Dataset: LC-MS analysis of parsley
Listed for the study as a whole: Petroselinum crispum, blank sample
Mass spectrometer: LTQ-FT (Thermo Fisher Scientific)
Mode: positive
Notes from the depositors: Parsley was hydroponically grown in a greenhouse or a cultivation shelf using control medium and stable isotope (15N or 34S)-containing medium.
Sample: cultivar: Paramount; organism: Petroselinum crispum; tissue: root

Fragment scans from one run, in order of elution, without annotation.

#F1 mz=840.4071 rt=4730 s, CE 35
371.2256 14; 413.2501 12; 500.2626 7; 507.2157 6; 565.5213 15; 591.3321 9; 607.9445 6; 608.6008 5; 694.3162 17; 711.3615 100; 765.5443 22; 821.8057 6; 822.5942 10

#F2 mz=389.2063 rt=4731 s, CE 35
191.0977 4; 209.1147 7; 219.0889 5; 237.0892 100; 274.2601 5; 326.2470 5; 344.3204 5; 361.2992 21; 371.1964 44; 372.3150 21

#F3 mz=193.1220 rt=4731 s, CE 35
104.9902 10; 122.9645 5; 137.0090 18; 147.0212 100; 149.1125 6; 165.1083 7; 175.0254 44

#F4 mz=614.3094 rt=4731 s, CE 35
267.2972 10; 312.9588 12; 324.4010 10; 381.8617 9; 420.1193 18; 462.1893 49; 496.5840 10; 528.8471 11; 534.4739 17; 536.5362 10; 541.8542 12; 553.7800 12; 554.5003 11; 555.4578 10; 567.6110 18; 576.0073 18; 579.0823 12; 581.5863 22; 590.8664 11; 595.4391 100; 596.3694 41; 597.3275 20

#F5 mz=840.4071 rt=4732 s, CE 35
371.2755 17; 387.3730 5; 413.3448 8; 415.3550 5; 500.3452 7; 517.4071 4; 565.3869 13; 566.3022 8; 591.3878 5; 608.1937 9; 694.4095 13; 695.4169 6; 711.3755 100; 712.4733 32; 765.4439 17; 766.4495 15; 822.5335 5; 823.5133 7

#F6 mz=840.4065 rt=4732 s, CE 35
371.2445 16; 397.4420 4; 413.1092 9; 500.4542 5; 507.2528 8; 517.2961 5; 565.3970 14; 566.3190 8; 591.3082 6; 608.3657 8; 694.2617 17; 695.3705 5; 711.3466 100; 712.3986 38; 765.4478 13; 766.6131 11; 823.4394 7

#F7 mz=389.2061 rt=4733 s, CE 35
191.0431 4; 209.0727 6; 219.0598 5; 237.0864 100; 326.2017 6; 361.2478 20; 371.1877 42; 372.2935 19

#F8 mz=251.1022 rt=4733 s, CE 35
121.9718 90; 130.0660 36; 140.1367 30; 178.1117 6; 188.1234 5; 192.0514 9; 205.0188 21; 206.0657 26; 209.1057 4; 223.1626 6; 233.0682 56; 234.0535 100

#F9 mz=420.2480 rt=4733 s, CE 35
138.0145 8; 190.0403 11; 221.1141 14; 225.1748 16; 249.1541 9; 267.1680 8; 273.0944 51; 274.2094 25; 290.1339 22; 291.2071 12; 292.2728 7; 356.2210 9; 373.3407 14; 374.2740 21; 375.2988 16; 383.3279 12; 384.3098 28; 391.2968 10; 392.2961 10; 401.2630 84; 402.2896 100; 403.3235 29

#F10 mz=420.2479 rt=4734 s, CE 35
138.0908 8; 190.1116 8; 221.0864 11; 225.0949 16; 251.1264 10; 273.2029 47; 274.2522 18; 290.1898 22; 291.2864 10; 292.2582 8; 293.2769 8; 308.1738 8; 373.3176 17; 374.2724 21; 375.3054 11; 383.3060 12; 384.3129 26; 385.2746 9; 391.2862 11; 401.3020 100; 402.2514 86; 403.2559 19

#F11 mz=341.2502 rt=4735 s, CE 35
247.2581 5; 323.2505 100

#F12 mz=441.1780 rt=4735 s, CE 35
299.3466 45; 300.3652 10; 338.3780 11; 344.3764 6; 355.7541 5; 367.2297 8; 368.0974 6; 369.2003 6; 377.2673 7; 379.4199 6; 380.2508 56; 381.4621 8; 383.9828 6; 395.3007 36; 397.2702 78; 405.2984 5; 413.2249 8; 422.2836 100; 423.2767 92; 424.3029 98; 431.9557 6; 432.7865 5

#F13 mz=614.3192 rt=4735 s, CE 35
301.2861 19; 387.4432 12; 418.3477 17; 441.7380 13; 457.3680 13; 462.3900 18; 476.8126 12; 488.1605 18; 523.0936 15; 540.8869 19; 549.3690 18; 554.1721 30; 568.3332 43; 570.4279 34; 577.2469 13; 581.4410 31; 582.4922 27; 587.4421 35; 595.5692 100; 596.5453 59; 597.6494 23; 605.1035 31

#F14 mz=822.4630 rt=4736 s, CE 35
503.3565 19; 567.8254 26; 569.0016 19; 575.8984 23; 605.6534 25; 606.9680 28; 635.5753 18; 636.4554 22; 684.2344 21; 694.8227 29; 719.9351 28; 726.6091 19; 740.5383 33; 747.1033 61; 776.7835 47; 778.5727 18; 784.6030 21; 798.8491 21; 800.4963 39; 803.3967 76; 804.5560 100; 805.4086 33

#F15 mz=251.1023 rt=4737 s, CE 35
121.9803 93; 130.0512 39; 140.0120 33; 188.0516 5; 192.0966 6; 205.0277 20; 206.0375 22; 223.1390 6; 233.0703 55; 234.0423 100

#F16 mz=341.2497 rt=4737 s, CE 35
121.0135 4; 247.2377 6; 323.2410 100

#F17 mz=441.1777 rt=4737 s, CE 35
299.3158 24; 300.3368 10; 338.2997 6; 343.3623 8; 365.2629 5; 367.9787 12; 369.2274 5; 372.1831 6; 377.3210 5; 380.2793 90; 389.2941 10; 394.7236 5; 395.3542 27; 396.4720 10; 397.3455 72; 398.1056 7; 405.4576 7; 408.2161 5; 422.2355 53; 423.2992 65; 424.2602 100; 432.3957 6

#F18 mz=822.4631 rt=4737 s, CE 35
333.3254 15; 419.3834 12; 487.6657 27; 497.2950 14; 515.1679 18; 531.8184 28; 561.3046 33; 584.7162 22; 598.5917 16; 603.1969 11; 618.4896 12; 644.9290 15; 665.2476 16; 716.0899 20; 759.7858 12; 762.0508 17; 770.4601 22; 778.5449 20; 780.6172 12; 786.4047 24; 804.3373 100; 805.3107 24

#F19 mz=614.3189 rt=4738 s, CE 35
230.2762 14; 400.3271 15; 420.3406 13; 441.4485 15; 462.3041 21; 467.2997 14; 512.2707 16; 515.5501 20; 532.4691 14; 539.9346 17; 550.0024 16; 567.5806 14; 568.3187 15; 570.2509 22; 577.0991 13; 578.1468 15; 581.5466 18; 587.4401 16; 595.4885 100; 596.4417 89; 597.6752 19; 604.6866 15

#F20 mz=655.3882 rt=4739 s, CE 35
239.1863 12; 293.2967 11; 351.0345 19; 412.0500 11; 414.3682 16; 426.2014 11; 441.5394 12; 489.9487 11; 503.1431 11; 523.7342 14; 525.6009 15; 532.8358 19; 581.5038 14; 601.5906 14; 609.1840 33; 610.7335 13; 618.6646 13; 622.3932 13; 623.5251 13; 628.6680 22; 636.6326 100; 637.5403 78

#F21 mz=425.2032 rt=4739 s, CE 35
229.1516 24; 364.2052 18; 381.2985 96; 406.3530 4; 408.1454 100

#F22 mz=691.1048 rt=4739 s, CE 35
352.4274 12; 379.3680 13; 419.1666 13; 441.3087 20; 473.7178 14; 477.1874 13; 510.1246 18; 534.5230 13; 546.4852 12; 589.2894 15; 607.4265 17; 614.8245 13; 644.8489 21; 646.3608 15; 647.5084 19; 654.5774 19; 662.1130 15; 663.2286 11; 672.3672 100; 673.4298 29; 674.6734 15; 682.0620 21

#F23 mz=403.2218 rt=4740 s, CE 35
251.1210 11; 252.1825 15; 274.2163 4; 275.2224 8; 341.2924 5; 348.3150 6; 358.1766 9; 359.2767 7; 369.2539 9; 376.3567 43; 377.3640 12; 386.2621 55; 387.2659 100; 388.2762 22

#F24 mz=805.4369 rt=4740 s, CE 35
304.3701 16; 374.6910 19; 414.4329 18; 456.8318 38; 569.2842 17; 574.4573 23; 615.6302 15; 623.3518 24; 628.3275 19; 659.4130 28; 677.6501 20; 701.9055 30; 746.4127 18; 759.5773 32; 769.5848 19; 775.2259 15; 777.3465 23; 783.2029 22; 786.5663 41; 787.5295 100; 788.6177 28; 791.1862 17

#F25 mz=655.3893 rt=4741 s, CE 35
237.1935 13; 389.2049 11; 391.0326 29; 394.9274 14; 409.2746 12; 412.4669 23; 414.4166 17; 427.9467 18; 441.2360 12; 463.3822 18; 489.5644 10; 505.2293 11; 581.3192 15; 592.2078 15; 594.3599 12; 605.9421 10; 610.6278 11; 611.2857 17; 622.6719 11; 623.8493 10; 636.4937 100; 637.5389 73

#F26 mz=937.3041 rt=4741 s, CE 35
349.2587 24; 407.3768 17; 474.9567 30; 495.2923 28; 509.7205 22; 511.5602 38; 646.4899 35; 661.4313 31; 762.9938 26; 784.5682 23; 789.2422 27; 799.6626 26; 807.3834 67; 862.2750 32; 864.8190 19; 875.3954 38; 878.2747 24; 892.0170 19; 900.6402 43; 918.8323 100; 919.5645 48; 922.6374 18

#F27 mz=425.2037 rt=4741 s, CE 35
229.0982 18; 364.2556 17; 381.2574 100; 408.2593 98

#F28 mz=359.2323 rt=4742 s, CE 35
276.2682 11; 282.2695 4; 296.2267 5; 300.3194 6; 314.3892 13; 324.2252 11; 331.2484 16; 342.2932 100

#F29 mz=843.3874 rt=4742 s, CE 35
362.7246 13; 380.3456 24; 395.8741 8; 397.2885 23; 441.3543 100; 519.4753 8; 567.5462 9; 610.3133 11; 696.5900 17; 712.5706 19; 713.4183 83; 714.4012 22; 767.4604 16; 768.5613 7; 781.4918 8; 782.5261 13; 797.2847 8; 799.5226 80; 808.6976 9; 824.8383 29; 825.5540 88; 826.5475 11

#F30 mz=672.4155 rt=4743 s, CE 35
291.2403 22; 366.3880 13; 429.2888 9; 430.3823 12; 443.4330 10; 448.4662 14; 458.2308 13; 469.3721 27; 493.2070 9; 518.8335 16; 526.4209 10; 531.7452 11; 560.3841 15; 612.7177 18; 633.3779 15; 636.5854 10; 637.4080 14; 650.9273 26; 653.6533 67; 654.4603 100; 655.4763 27; 664.2579 11

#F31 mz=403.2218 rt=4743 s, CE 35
251.0948 12; 252.1592 16; 253.1744 7; 263.1229 4; 274.2980 5; 275.2167 8; 292.1172 4; 341.3725 4; 342.2675 4; 348.3268 5; 349.3571 6; 358.3546 7; 359.3172 9; 360.3007 4; 369.2466 9; 370.3600 8; 375.2390 5; 376.2961 38; 377.3119 27; 386.2511 45; 387.2845 100; 388.3684 59

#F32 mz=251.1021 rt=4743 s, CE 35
122.0396 13; 123.0898 17; 124.0178 7; 129.0832 14; 151.0732 100; 152.0924 5; 169.0721 5; 177.0066 5; 179.1451 5; 193.1357 6; 195.2142 7; 197.1607 7; 207.0162 15; 208.2486 6; 211.0882 6; 217.1001 10; 225.0725 25; 234.1459 8; 235.1926 71; 236.1397 22; 238.1016 17; 239.2426 6

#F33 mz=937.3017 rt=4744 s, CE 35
353.3445 24; 417.3956 25; 547.2358 21; 586.3688 24; 618.1118 27; 777.3659 35; 782.3354 23; 795.1208 31; 797.9804 21; 799.4709 47; 807.5335 47; 809.0190 20; 817.3448 31; 827.7095 31; 861.5900 31; 874.5331 30; 876.7756 25; 886.1398 27; 891.6105 28; 893.6497 74; 918.8062 100; 919.6545 45

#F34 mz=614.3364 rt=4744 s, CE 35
238.8794 13; 386.9135 16; 411.1590 23; 440.0450 15; 455.7140 16; 474.4734 14; 483.5127 24; 499.3395 26; 537.5598 15; 547.8311 14; 549.3194 17; 553.2487 25; 556.4706 24; 568.5092 14; 573.1785 15; 577.1624 18; 581.4261 34; 582.5283 18; 584.2648 15; 595.5207 90; 596.5788 100; 597.5008 42

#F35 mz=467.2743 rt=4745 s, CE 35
386.2241 13; 403.3175 100; 417.4236 5; 435.2995 96; 449.2841 4

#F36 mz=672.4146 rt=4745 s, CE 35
251.2311 25; 266.1840 33; 384.3521 55; 424.4692 30; 477.4328 24; 491.7239 26; 513.7408 24; 521.2086 26; 553.7141 26; 556.8086 30; 573.4911 34; 584.4604 30; 588.5883 30; 604.1332 73; 621.3805 33; 627.4468 37; 628.4740 51; 635.6603 42; 652.4738 22; 653.2243 100; 654.4701 94; 655.2715 82

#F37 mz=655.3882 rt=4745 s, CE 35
271.1442 23; 327.2139 29; 414.4951 44; 421.3839 30; 459.5628 29; 479.9006 21; 500.3883 60; 502.7356 24; 511.6008 26; 527.2665 34; 528.5189 22; 594.3916 25; 596.4461 29; 610.6836 54; 625.9265 29; 628.1994 26; 631.5008 23; 633.4354 21; 634.6437 33; 637.6177 100; 638.4651 97; 639.3642 80

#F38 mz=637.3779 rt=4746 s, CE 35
313.3368 100; 385.3778 7; 427.2883 9; 428.3756 12; 439.1160 14; 457.3283 74; 475.2313 17; 601.2357 5; 604.4431 6; 618.4846 13; 619.5521 24

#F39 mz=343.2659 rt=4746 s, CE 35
324.2634 11; 325.2715 100

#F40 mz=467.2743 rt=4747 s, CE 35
386.2878 11; 403.3158 100; 435.3850 96

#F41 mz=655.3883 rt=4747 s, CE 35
252.1298 24; 351.2958 17; 353.0565 29; 403.0778 19; 414.3388 30; 415.3224 16; 462.9133 29; 491.2565 21; 498.4249 16; 500.3734 45; 509.2192 18; 527.6488 26; 531.9666 19; 582.1904 16; 586.5255 21; 591.0359 16; 606.7101 29; 612.6094 21; 620.6848 20; 625.0049 49; 637.4828 96; 638.3380 100

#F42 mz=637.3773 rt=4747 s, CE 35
313.2939 100; 385.3266 4; 409.3522 6; 427.4820 7; 428.4991 8; 439.1883 11; 457.3421 69; 475.2731 18; 618.6103 12; 619.5481 13

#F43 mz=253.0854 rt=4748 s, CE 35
122.0406 7; 123.0508 7; 128.9236 9; 129.9638 5; 141.0450 7; 150.9812 100; 152.0075 7; 175.1573 6; 179.1126 7; 189.1589 5; 195.1315 5; 197.2110 8; 206.1975 5; 207.1725 17; 210.2014 10; 211.0536 8; 217.2323 12; 225.1494 24; 234.1228 7; 235.1017 75; 236.1020 19; 237.9984 28

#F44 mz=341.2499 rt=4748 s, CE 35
307.2544 5; 325.3123 100

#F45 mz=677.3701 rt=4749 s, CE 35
365.2543 7; 515.4418 100; 516.5320 8

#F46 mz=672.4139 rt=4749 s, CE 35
341.2543 21; 383.1674 13; 398.2872 16; 399.3308 26; 409.4536 13; 453.2795 12; 460.0788 17; 505.3577 34; 507.4238 21; 512.6716 19; 539.1251 14; 543.3185 21; 544.5403 12; 560.5234 26; 561.9655 14; 599.4554 19; 609.2510 12; 637.5771 24; 641.3904 24; 654.9880 79; 655.6813 100; 656.3486 19

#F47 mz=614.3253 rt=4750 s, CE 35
311.1903 10; 325.0871 11; 345.0479 10; 357.3027 18; 389.3880 14; 415.3881 10; 473.9251 11; 477.4937 12; 479.4903 11; 509.3326 17; 527.5153 13; 553.4737 18; 567.7861 28; 569.2235 11; 577.1387 15; 586.1259 14; 591.8598 13; 592.6108 11; 595.4215 100; 596.4080 76; 599.4675 12; 604.8145 19

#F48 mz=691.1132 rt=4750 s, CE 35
353.2854 10; 356.8697 8; 372.4540 9; 433.3699 11; 482.0161 11; 502.6536 22; 518.3020 15; 562.9196 19; 603.4857 22; 609.2420 13; 626.7370 14; 629.6865 22; 631.5745 10; 636.7495 9; 644.3994 34; 646.4568 19; 648.7570 10; 654.5818 19; 662.3083 34; 667.4102 8; 672.5112 100; 673.6082 34

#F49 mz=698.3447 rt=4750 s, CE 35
373.2465 4; 391.3235 23; 466.2944 4; 551.3633 100; 569.2698 41; 623.5115 14; 679.3481 4; 680.4755 7

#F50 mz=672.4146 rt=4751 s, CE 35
323.0643 18; 429.4460 16; 503.4952 12; 506.6675 16; 516.4973 34; 537.2952 13; 544.4323 16; 557.2009 17; 557.8096 16; 587.8065 21; 600.3329 24; 613.5427 29; 624.2161 15; 629.6473 16; 633.0021 13; 637.6307 17; 639.5065 30; 642.1022 18; 645.5583 26; 650.3946 21; 654.5853 35; 655.4630 100

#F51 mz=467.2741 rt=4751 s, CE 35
386.3039 6; 387.3665 5; 403.3080 94; 404.3263 46; 418.2885 4; 435.3355 100; 436.2932 43; 450.3770 6

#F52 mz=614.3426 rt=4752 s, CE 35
373.4454 71; 383.0931 40; 396.4451 40; 439.6964 67; 453.4120 50; 466.5684 52; 467.2897 42; 469.1995 49; 481.1270 39; 483.3391 43; 525.2242 81; 526.4543 65; 532.5301 40; 541.3013 78; 549.6616 76; 554.0080 86; 557.2788 81; 581.5696 100; 587.4910 39; 595.4465 92; 596.4504 97; 597.2586 57

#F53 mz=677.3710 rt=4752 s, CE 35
365.1958 4; 515.4556 100; 516.4108 9

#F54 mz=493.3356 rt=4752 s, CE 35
271.1048 12; 296.1210 11; 319.3881 12; 337.6511 14; 363.1867 11; 394.9079 13; 405.1745 18; 419.3746 12; 433.1086 11; 435.3314 17; 445.8505 11; 447.2774 22; 451.3783 12; 455.0265 15; 457.4046 100; 459.4629 10; 464.3761 10; 474.5609 30; 475.3767 96; 476.1738 13; 479.2693 15; 484.1616 32

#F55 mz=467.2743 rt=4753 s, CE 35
338.2740 4; 386.2966 7; 387.4282 5; 403.3733 100; 404.3487 49; 418.3641 4; 435.3207 99; 436.3173 50; 450.3437 6

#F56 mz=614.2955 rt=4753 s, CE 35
327.0927 14; 347.0977 10; 383.4423 11; 393.2504 8; 408.0799 14; 409.0252 14; 411.2028 11; 426.9359 12; 430.4281 10; 448.1096 17; 501.0649 9; 524.7390 19; 531.1498 17; 535.2781 11; 538.4451 14; 540.3063 17; 569.4708 9; 571.9324 12; 581.4089 12; 595.4127 52; 596.2707 100; 597.3892 31

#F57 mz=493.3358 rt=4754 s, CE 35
234.1931 7; 249.1714 6; 251.1361 19; 287.1779 9; 321.2277 10; 337.2278 10; 365.4429 7; 391.3402 9; 420.3479 14; 432.3047 9; 433.3738 19; 434.2110 8; 435.3806 28; 441.1847 6; 447.2990 7; 456.6561 22; 457.3200 96; 458.4214 7; 474.7758 42; 475.4858 100; 476.4672 22; 478.0184 7

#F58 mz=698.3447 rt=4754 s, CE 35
391.3694 25; 551.4549 100; 569.4105 35; 623.5381 12; 679.6882 8; 680.5266 6

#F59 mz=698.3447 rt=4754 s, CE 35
293.2668 21; 339.3588 5; 392.4224 14; 393.3482 17; 425.2814 7; 427.3961 9; 538.0643 5; 551.4905 8; 552.3942 36; 553.4453 63; 566.3935 11; 569.8417 10; 570.4734 20; 571.4727 62; 607.4396 5; 624.6439 9; 625.4489 15; 682.3596 100; 683.1502 4

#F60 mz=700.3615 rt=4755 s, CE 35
273.9131 7; 293.2619 14; 375.3071 6; 390.4046 5; 392.3555 14; 393.4092 24; 407.4716 5; 425.3256 10; 427.2794 19; 457.3955 6; 551.2982 6; 552.4693 50; 553.5204 70; 566.3670 38; 570.0966 32; 571.3835 100; 606.7457 6; 607.4545 12; 624.8573 10; 625.5632 15; 682.0107 36; 682.6169 100

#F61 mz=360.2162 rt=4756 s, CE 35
147.9764 14; 162.1210 13; 174.0901 7; 194.2486 4; 206.0707 9; 207.1091 20; 208.1722 29; 234.0947 8; 259.1667 8; 260.0941 12; 272.3146 12; 276.2322 14; 282.2393 5; 288.1804 5; 299.2128 6; 300.2648 14; 314.2635 17; 324.2744 11; 331.2458 10; 341.3653 48; 342.2733 100; 343.2762 20

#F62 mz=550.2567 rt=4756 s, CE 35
403.2841 100; 421.2065 8; 475.1889 7; 531.8442 5; 532.5960 4

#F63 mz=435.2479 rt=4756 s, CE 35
239.1287 7; 241.2069 4; 267.1508 12; 372.2716 11; 386.3180 9; 388.9270 4; 391.3408 7; 399.3428 16; 400.2867 13; 403.2902 35; 417.1637 100; 418.2664 19
